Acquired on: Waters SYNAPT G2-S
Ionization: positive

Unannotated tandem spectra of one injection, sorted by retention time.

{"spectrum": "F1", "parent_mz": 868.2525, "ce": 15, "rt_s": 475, "ions": {"84.0801": 56, "86.0960": 100, "120.0806": 85, "129.1025": 78, "136.0758": 87, "621.1934": 49, "772.8555": 54, "787.5925": 76, "802.2161": 52, "832.7327": 49, "839.1608": 48, "849.4932": 55, "850.0968": 80, "854.6188": 60, "860.0157": 61, "860.4158": 47, "865.6191": 55, "866.7477": 57}}

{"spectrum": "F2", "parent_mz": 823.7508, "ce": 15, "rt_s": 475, "ions": {"84.0807": 66, "86.0966": 89, "110.0705": 52, "120.0805": 94, "129.1019": 48, "136.0758": 100, "334.0795": 83, "716.2415": 79, "738.6620": 37, "747.3851": 40, "786.3484": 39, "786.7666": 46, "787.0225": 37, "787.8687": 54, "792.2041": 85, "793.8687": 55, "796.1959": 37, "821.5856": 37}}

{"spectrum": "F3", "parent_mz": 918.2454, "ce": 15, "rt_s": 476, "ions": {"86.0961": 46, "129.1015": 59, "136.0748": 52, "172.1476": 39, "709.9022": 40, "734.0578": 38, "752.4814": 43, "815.7054": 38, "870.1290": 39, "882.1213": 47, "888.8743": 54, "898.7601": 42, "899.2534": 38, "902.3282": 51, "915.0236": 51, "915.5128": 64, "916.4385": 43, "916.4544": 100}}

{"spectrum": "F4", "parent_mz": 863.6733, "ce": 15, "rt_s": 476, "ions": {"84.0814": 55, "86.0957": 63, "120.0800": 56, "129.1023": 80, "136.0758": 58, "765.9670": 54, "775.2586": 67, "777.2802": 51, "820.5587": 100, "833.4871": 61, "834.4163": 61, "845.7586": 89, "846.7977": 77, "848.8558": 96, "853.8118": 69, "856.8115": 53, "858.3815": 59, "860.9281": 75}}

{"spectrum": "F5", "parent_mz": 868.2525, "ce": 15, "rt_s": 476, "ions": {"84.0806": 60, "86.0961": 49, "120.0796": 66, "129.1012": 75, "136.0758": 100, "645.0862": 57, "742.6611": 62, "758.6461": 96, "796.3645": 56, "803.7389": 86, "830.0938": 67, "847.4448": 66, "858.7297": 66, "860.3350": 51, "860.5298": 58, "861.7426": 62, "862.1291": 89, "864.3445": 97}}

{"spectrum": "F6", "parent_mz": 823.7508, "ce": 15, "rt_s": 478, "ions": {"70.0654": 50, "84.0807": 65, "86.0966": 65, "110.0713": 66, "120.0810": 77, "129.1022": 65, "136.0753": 70, "707.0825": 58, "710.1525": 70, "727.9200": 85, "746.3476": 47, "771.4169": 47, "785.4579": 57, "786.5260": 100, "809.1659": 51, "817.4980": 62, "819.2674": 98, "821.4647": 48}}

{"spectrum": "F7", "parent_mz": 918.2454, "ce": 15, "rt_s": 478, "ions": {"84.0805": 79, "86.0969": 76, "110.0703": 62, "120.0809": 96, "129.1018": 89, "793.0316": 69, "823.3865": 91, "831.6158": 82, "846.7988": 63, "855.8659": 100, "858.2166": 72, "861.4848": 92, "881.0062": 91, "898.6354": 58, "900.9279": 74, "908.5175": 63, "910.1515": 86, "916.1282": 84}}

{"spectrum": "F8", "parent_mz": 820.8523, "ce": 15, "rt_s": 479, "ions": {"50.9575": 65, "61.9319": 100, "82.0126": 80, "84.0809": 74, "86.0962": 74, "110.0710": 80, "120.0805": 93, "129.1017": 99, "136.0756": 82, "317.7391": 68, "749.3769": 77, "787.3328": 83, "789.4247": 84, "792.1455": 63, "795.6925": 64, "799.9708": 64, "813.2167": 89, "818.1414": 80}}

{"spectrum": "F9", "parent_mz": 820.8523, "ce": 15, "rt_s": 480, "ions": {"70.0645": 53, "84.0809": 49, "86.0965": 81, "110.0702": 55, "120.0804": 83, "129.1015": 84, "136.0761": 100, "729.6547": 69, "748.3108": 76, "770.4879": 42, "779.9026": 49, "801.8383": 48, "803.1630": 41, "803.8329": 55, "805.2526": 40, "807.8901": 62, "813.1340": 51, "816.3308": 49}}

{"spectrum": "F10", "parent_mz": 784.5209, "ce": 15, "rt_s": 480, "ions": {"70.0649": 84, "84.0807": 76, "86.0960": 82, "110.0707": 51, "120.0798": 92, "129.1020": 100, "136.0747": 84, "141.1016": 49, "705.5780": 52, "709.3509": 54, "753.6320": 42, "759.4089": 52, "759.4391": 60, "765.3824": 44, "766.3742": 59, "773.6346": 60, "775.0485": 36, "776.7062": 70}}

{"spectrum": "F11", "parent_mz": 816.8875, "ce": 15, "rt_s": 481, "ions": {"84.0811": 78, "86.0966": 66, "110.0709": 55, "120.0810": 69, "129.1016": 100, "136.0756": 91, "549.6295": 51, "674.7722": 60, "699.1255": 74, "737.1678": 57, "740.6336": 47, "793.7581": 65, "795.4700": 65, "796.4827": 77, "797.6625": 63, "808.2382": 52, "813.0596": 63, "813.4678": 50}}

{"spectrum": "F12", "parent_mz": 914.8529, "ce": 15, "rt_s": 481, "ions": {"63.0224": 64, "75.0223": 61, "77.0350": 57, "82.8975": 69, "91.0573": 79, "120.0804": 57, "129.1011": 56, "136.8758": 56, "829.6268": 69, "833.0501": 53, "842.6945": 53, "852.4138": 56, "867.1557": 63, "883.3094": 63, "887.6972": 54, "896.4295": 100, "897.4198": 59, "901.6984": 56}}
